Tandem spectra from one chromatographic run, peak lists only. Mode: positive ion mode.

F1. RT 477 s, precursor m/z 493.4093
strong (>30%): 99.085 111.078 111.118 133.084 139.107 154.974 229.178 283.173 303.219 362.725 376.286 383.315 429.935 439.172

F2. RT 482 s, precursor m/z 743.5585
strong (>30%): 115.112 117.090 173.153 174.148 175.133 233.177 269.718
medium (5-30%): 115.080 176.136 232.183 263.191 290.240 339.290 348.725

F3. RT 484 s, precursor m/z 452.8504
strong (>30%): 81.033 101.097 115.113 117.092 118.095 173.153 175.131 231.193 233.173 251.182
medium (5-30%): 115.078 185.134 234.192 382.299

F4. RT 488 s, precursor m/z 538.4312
strong (>30%): 538.435
medium (5-30%): 87.046 90.976 95.048 117.093 134.086 135.122 157.125 169.047 173.122 195.129 285.288 418.728 482.851

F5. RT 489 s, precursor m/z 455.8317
strong (>30%): 115.113 116.116 118.098 137.130 159.117 173.161 207.928 214.157 221.146 231.199 247.172 318.196 439.339 453.290

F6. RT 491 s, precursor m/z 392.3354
strong (>30%): 120.988 151.094 179.094 195.118 217.890 223.889 279.161 318.239 341.311 346.790 347.316 349.286 375.308 376.344

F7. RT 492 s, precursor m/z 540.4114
strong (>30%): 99.083 157.124 175.134 176.140 177.112 188.103 206.140 215.164 252.182 290.726 293.206 293.701 319.762 534.375

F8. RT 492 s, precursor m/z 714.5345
strong (>30%): 103.069 115.114 117.072 117.087 153.136 209.128 255.228 349.267 435.273 438.348 535.431 552.381 615.420 697.485

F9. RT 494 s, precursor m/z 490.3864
strong (>30%): 115.112 117.090 173.155 175.132 214.156 298.740 484.337
medium (5-30%): 81.031 115.075 181.087 233.178 249.208 272.199 274.211

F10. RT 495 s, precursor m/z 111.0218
strong (>30%): 97.010 107.078

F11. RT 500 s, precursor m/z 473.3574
strong (>30%): 115.112 117.093 175.136
medium (5-30%): 90.976 101.096 115.082 163.145 173.156 177.136 233.173 288.036 293.224 306.908 471.353

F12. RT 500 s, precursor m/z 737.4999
strong (>30%): 99.043 117.090 139.076 166.121 173.152 175.129 217.082 294.134 295.066 329.234 356.790 464.683 733.541 734.550

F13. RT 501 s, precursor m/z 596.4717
strong (>30%): 596.473
medium (5-30%): 87.044 93.070 97.029 113.135 133.088 231.196 304.847 307.152 317.109 343.323 454.264 582.514 594.950

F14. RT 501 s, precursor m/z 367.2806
strong (>30%): 80.950 139.109 168.046 173.137 185.788 205.191 228.950 267.118 324.321 344.916 365.144 365.209 365.300 367.285

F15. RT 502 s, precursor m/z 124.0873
strong (>30%): 124.089
medium (5-30%): 124.036

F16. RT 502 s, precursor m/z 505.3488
strong (>30%): 85.103 173.153 239.150 314.280 336.765 436.867 469.344 505.347
medium (5-30%): 84.101 172.868 317.190 470.404 483.782 503.346

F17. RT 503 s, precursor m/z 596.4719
strong (>30%): 596.473
medium (5-30%): 87.045 127.164 133.982 173.150 190.898 237.033 344.277 346.265 356.099 501.251 538.449 579.448 582.506

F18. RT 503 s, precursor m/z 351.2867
strong (>30%): 98.987 199.002 203.095 211.032 224.097 233.183 262.836 282.853 284.712 299.686 314.276 351.289
medium (5-30%): 90.976 349.308

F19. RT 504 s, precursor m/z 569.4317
strong (>30%): 99.082 157.121 158.127 182.062 204.167 206.138 233.171 235.158 240.091 261.708 322.222 411.369 561.423 567.384

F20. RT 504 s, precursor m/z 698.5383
strong (>30%): 111.076 117.093 244.945 270.707 273.183 308.160 311.292 312.299 335.922 350.282 621.430 693.831 696.998 698.532

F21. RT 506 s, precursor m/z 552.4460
strong (>30%): 87.044 87.084 115.075 301.841 451.772 552.446
medium (5-30%): 101.095 141.156 171.074 299.208 414.265 431.346 445.872 515.009

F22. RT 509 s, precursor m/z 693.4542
strong (>30%): 693.459
medium (5-30%): 108.086 117.097 189.111 206.137 227.190 247.037 330.240 337.188 419.757 505.346 690.519 691.473 691.526

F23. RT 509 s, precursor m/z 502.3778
strong (>30%): 115.112 117.091 173.154 174.150 175.135 176.139 233.170 291.209 499.391
medium (5-30%): 116.990 272.190 387.333 467.376 500.398

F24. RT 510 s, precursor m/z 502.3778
strong (>30%): 115.112 117.093 173.154 175.131
medium (5-30%): 87.047 101.095 174.155 176.134 233.172 291.221 367.267 483.362 499.398 500.399

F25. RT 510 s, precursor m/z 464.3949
strong (>30%): 87.046 88.047 135.052 191.002 212.235 237.137 284.266 447.378 461.346
medium (5-30%): 184.884 193.104 201.111 359.212 426.365

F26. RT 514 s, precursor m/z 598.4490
strong (>30%): 99.081 107.051 115.071 118.093 157.123 158.123 177.116 206.134 215.165 233.177 300.093 349.267 589.944 598.454

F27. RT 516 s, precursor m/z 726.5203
strong (>30%): 80.988 117.091 203.165 227.155 244.170 273.184 291.216 302.207 387.298 448.293 599.425 600.444 679.462 726.514

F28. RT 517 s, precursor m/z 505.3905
strong (>30%): 115.073 115.112 122.069 133.086 177.111 287.176 362.223 370.740 373.214 421.241 452.816 496.877 499.351 499.859

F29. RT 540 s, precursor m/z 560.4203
strong (>30%): 97.120 115.113 117.091 173.156 175.132 233.172 349.249
medium (5-30%): 87.048 166.126 191.167 229.185 313.220 367.275 538.315

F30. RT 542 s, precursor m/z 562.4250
strong (>30%): 115.113 117.090 173.151 233.169 243.171 272.696 298.740 300.248 307.243 405.318 463.362 553.896 559.432 562.423

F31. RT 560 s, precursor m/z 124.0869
strong (>30%): 124.088
medium (5-30%): 106.484
weak (<5%): 96.028

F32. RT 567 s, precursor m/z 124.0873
strong (>30%): 124.089
medium (5-30%): 123.974 124.041
weak (<5%): 124.136

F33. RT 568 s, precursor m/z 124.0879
strong (>30%): 124.087
medium (5-30%): 120.144

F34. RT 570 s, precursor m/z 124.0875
strong (>30%): 124.088
medium (5-30%): 123.099 123.848 124.040 124.105

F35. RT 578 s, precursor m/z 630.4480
strong (>30%): 115.112 117.090 173.152 175.128 226.949 227.199 243.175 272.193 299.235 301.223 330.287 627.464 627.971 628.466

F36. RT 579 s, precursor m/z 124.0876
strong (>30%): 124.088
medium (5-30%): 105.953

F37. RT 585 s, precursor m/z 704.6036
strong (>30%): 93.070 117.093 145.124 186.127 247.035 280.196 280.958 281.245 669.467 699.993 700.991 701.486 701.535 704.608

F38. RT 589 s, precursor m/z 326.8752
strong (>30%): 90.976 124.122 132.990 152.817 158.964 243.886 265.888 286.288
medium (5-30%): 159.966 190.047 213.143 261.887 291.193 298.882

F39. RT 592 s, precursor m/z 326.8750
strong (>30%): 90.978 158.966
medium (5-30%): 90.992 147.009 190.017 233.903 243.873 261.889 262.888 268.103 268.256 279.909 300.909

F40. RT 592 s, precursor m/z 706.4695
strong (>30%): 173.154 280.183 703.982 704.027 704.487 706.467
medium (5-30%): 226.957 271.990 339.242 452.063 524.143 695.292 703.514 703.836

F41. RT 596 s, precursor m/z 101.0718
strong (>30%): 99.532 101.072

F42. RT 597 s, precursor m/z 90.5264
strong (>30%): 88.024
medium (5-30%): 79.019 84.946 89.019
weak (<5%): 88.108

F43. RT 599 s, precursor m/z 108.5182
strong (>30%): 90.948 95.014 96.010 98.014
medium (5-30%): 86.004 87.006 89.004 100.012 105.014 107.018

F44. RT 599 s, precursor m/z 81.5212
strong (>30%): 79.018

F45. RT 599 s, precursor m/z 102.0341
strong (>30%): 88.024 97.029
medium (5-30%): 79.019 99.005 100.013 100.034
weak (<5%): 84.964 93.920 97.055 97.102

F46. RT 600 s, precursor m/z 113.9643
strong (>30%): 113.963
medium (5-30%): 78.933 90.006 90.944 99.027 108.957 110.856 111.979

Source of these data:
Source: Homo sapiens
Instrument: maXis
Clinical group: healthy
Material: skin swab, Arm
Time: week 5.5
Method: C18 positive ESI, maXis Q-TOF
Treatment: common beauty products applied
Study: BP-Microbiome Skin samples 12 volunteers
